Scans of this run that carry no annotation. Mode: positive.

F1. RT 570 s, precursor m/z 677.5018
395.2456 100
365.1369 54
413.2559 44
397.2424 37
339.1853 34
396.2421 31
415.2576 31
321.3174 31
414.2589 23
170.9958 20

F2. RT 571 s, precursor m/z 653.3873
653.3882 100
337.1087 13
581.3013 6
632.6324 6
338.1120 5
633.6268 4
271.1243 4
97.0656 4
123.1054 4
284.2895 4

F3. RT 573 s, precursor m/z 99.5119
97.0097 100
88.0040 48
89.0042 16
79.0001 14
91.0083 14
98.0067 11
84.9938 9
84.0023 3

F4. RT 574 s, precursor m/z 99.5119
97.0090 100
88.0033 27
98.0057 19
78.9993 13
84.9439 8
89.0026 4

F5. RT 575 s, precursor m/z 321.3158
95.0863 100
121.0985 64
135.1157 51
81.0674 49
319.1455 49
136.9975 46
111.0885 41
180.1786 40
213.1313 38
97.0678 35

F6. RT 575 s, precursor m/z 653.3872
653.3889 100
337.1074 33
284.2951 5
246.0677 4
155.0323 4
311.3031 3
651.3909 3
127.0716 3
167.0315 3
172.9868 3

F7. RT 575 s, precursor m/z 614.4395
117.0893 100
108.0852 79
175.1318 71
186.1267 55
87.0438 45
157.1043 39
115.0775 34
505.3411 33
81.0310 29
233.1884 26

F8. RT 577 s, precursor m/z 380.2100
339.1819 100
357.1937 62
189.0054 43
203.0267 32
185.0107 25
121.1015 25
209.0874 25
130.9986 24
174.9908 21
135.1176 20

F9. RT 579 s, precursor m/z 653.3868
653.3864 100
337.1060 26
243.0853 6
338.1143 5
97.0635 5
371.0448 5
123.0428 4
155.0676 4
142.0305 4
185.0760 4

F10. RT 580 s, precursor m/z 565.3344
565.3357 100
265.2507 27
310.3127 27
327.3433 19
311.2980 17
247.2457 11
282.2805 9
97.0993 9
121.1047 8
97.0621 6

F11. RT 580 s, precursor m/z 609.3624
609.3614 100
108.0843 18
117.0905 14
233.1737 9
87.0418 9
99.0796 9
135.1178 7
166.1761 7
588.6243 7
324.2966 6

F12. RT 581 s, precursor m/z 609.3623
609.3629 100
137.1064 11
175.1309 5
117.0889 5
140.0478 5
101.0942 4
108.0877 4
99.0441 4
159.1511 3
99.0795 3

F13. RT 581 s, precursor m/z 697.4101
697.4104 100
665.5464 13
271.1512 12
79.0543 10
365.3355 8
155.0301 8
180.1624 7
132.0975 7
450.2301 7
217.1903 7

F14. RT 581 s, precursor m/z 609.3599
609.3636 100
117.0914 8
87.0434 7
310.3128 7
140.0433 5
141.0553 5
101.0955 5
177.1203 4
227.0958 4
96.0869 4

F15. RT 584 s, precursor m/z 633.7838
117.0910 100
108.0853 82
81.0308 58
233.1758 47
137.1059 45
115.0758 43
175.1358 41
87.0433 40
447.2910 39
99.0783 38

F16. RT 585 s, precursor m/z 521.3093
521.3103 100
299.0593 12
225.0441 12
282.2810 11
223.0656 10
192.0018 10
518.3727 9
155.1068 9
79.0551 8
189.0282 8

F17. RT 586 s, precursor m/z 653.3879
653.3851 100
337.1050 50
419.1938 5
87.0446 4
261.1384 4
266.2854 4
311.1632 4
175.1327 4
337.1603 4
195.1654 4

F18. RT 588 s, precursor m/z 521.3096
521.3102 100
299.0580 11
264.2719 10
260.8432 8
519.3009 8
170.0555 7
225.0425 7
97.0626 7
89.0590 6
117.9600 6

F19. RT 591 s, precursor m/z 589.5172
589.5192 100
311.2960 48
265.2522 31
135.1131 15
167.1451 14
109.1030 12
310.3172 9
149.1275 9
121.1034 8
93.0690 7

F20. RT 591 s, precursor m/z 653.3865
653.3868 100
337.1051 51
338.1123 15
311.2956 11
108.0869 11
117.0914 9
247.2414 7
183.0956 6
193.0150 5
265.2459 5

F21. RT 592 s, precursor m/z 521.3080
521.3084 100
223.0589 10
123.0410 7
299.0758 6
207.0313 5
149.1367 5
171.0395 5
264.2477 4
519.2407 4
130.0680 4

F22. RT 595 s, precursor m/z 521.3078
521.3101 100
415.0421 12
225.0452 12
299.0699 11
266.9987 10
111.0859 8
409.1778 7
111.0420 7
165.0508 7
186.0741 7

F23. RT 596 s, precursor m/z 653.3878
653.3890 100
337.1053 34
338.1110 17
108.0858 12
166.1265 12
175.1355 10
311.2945 8
195.1515 7
157.1037 7
349.2675 6

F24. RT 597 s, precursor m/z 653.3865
653.3920 100
337.1055 34
117.0921 12
108.0867 9
338.1124 8
137.1044 6
505.3306 6
83.0889 6
291.2099 6
87.0419 6

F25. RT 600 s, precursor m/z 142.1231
142.1223 100
82.9461 15
85.0377 10
140.1517 10
98.9607 9
100.1127 9
83.0479 8
115.9654 8
125.9752 7
117.9752 5

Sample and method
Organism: Homo sapiens
MS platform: maXis
Preparation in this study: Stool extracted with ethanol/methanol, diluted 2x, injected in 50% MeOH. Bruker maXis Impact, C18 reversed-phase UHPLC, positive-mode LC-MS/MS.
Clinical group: vaginal birth
Material: stool
Extract: 90% EtOH
Treatment: antibiotic use within <1 month
Data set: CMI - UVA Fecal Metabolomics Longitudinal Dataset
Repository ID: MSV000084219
